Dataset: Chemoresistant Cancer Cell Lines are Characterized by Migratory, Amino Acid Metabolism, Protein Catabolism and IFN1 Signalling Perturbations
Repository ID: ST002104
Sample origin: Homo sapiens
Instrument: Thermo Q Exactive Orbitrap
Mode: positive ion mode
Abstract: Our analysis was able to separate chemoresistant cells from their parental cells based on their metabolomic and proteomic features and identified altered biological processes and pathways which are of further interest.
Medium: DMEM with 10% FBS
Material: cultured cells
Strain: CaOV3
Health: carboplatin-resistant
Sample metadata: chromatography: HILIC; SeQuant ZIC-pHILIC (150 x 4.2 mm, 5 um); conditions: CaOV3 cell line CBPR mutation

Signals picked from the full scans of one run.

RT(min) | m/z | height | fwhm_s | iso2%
5.96 | 372.750 | 2.3e6 | 89 | -
5.96 | 416.779 | 1.9e6 | 80 | -
5.96 | 145.028 | 9.7e5 | 27 | -
6.01 | 145.001 | 1.8e6 | 14 | -
6.01 | 144.961 | 1.4e6 | 10 | -
6.19 | 144.967 | 1.2e6 | 5 | -
6.22 | 144.959 | 1.1e6 | 6 | -
6.28 | 276.196 | 1.8e6 | 79 | -
6.28 | 374.748 | 1.6e6 | 74 | -
6.28 | 508.706 | 1.4e6 | 86 | -
6.39 | 505.712 | 1.3e6 | 81 | -
6.42 | 144.967 | 1.1e6 | 10 | -
6.42 | 145.003 | 9.0e5 | 13 | -
6.51 | 589.645 | 2.2e6 | 63 | -
6.59 | 362.271 | 1.3e6 | 33 | -
6.59 | 345.244 | 1.3e6 | 35 | -
6.60 | 167.143 | 3.1e6 | 45 | -
6.62 | 587.489 | 1.7e6 | 45 | -
6.68 | 320.224 | 9.7e5 | 32 | -
6.72 | 383.217 | 1.4e6 | 75 | -
6.72 | 413.307 | 9.7e5 | 23 | -
6.74 | 430.334 | 1.2e6 | 22 | -
6.77 | 309.127 | 4.8e6 | 69 | -
6.78 | 288.253 | 1.9e6 | 73 | -
6.83 | 149.133 | 1.1e6 | 44 | -
6.83 | 448.345 | 9.4e5 | 24 | -
6.84 | 506.708 | 4.7e6 | 105 | -
6.84 | 595.640 | 3.4e6 | 70 | -
6.84 | 684.572 | 2.0e6 | 54 | -
6.84 | 610.387 | 1.2e6 | 31 | -
6.86 | 591.644 | 5.0e6 | 76 | -
6.86 | 400.244 | 1.8e6 | 83 | -
6.86 | 496.340 | 1.4e6 | 46 | -
6.87 | 682.573 | 2.8e6 | 49 | -
6.87 | 769.507 | 9.1e5 | 37 | -
6.89 | 257.150 | 2.2e6 | 52 | -
6.93 | 597.639 | 1.5e6 | 49 | -
6.93 | 226.180 | 1.2e6 | 11 | -
6.96 | 244.190 | 2.3e6 | 12 | -
6.96 | 771.506 | 1.3e6 | 49 | -
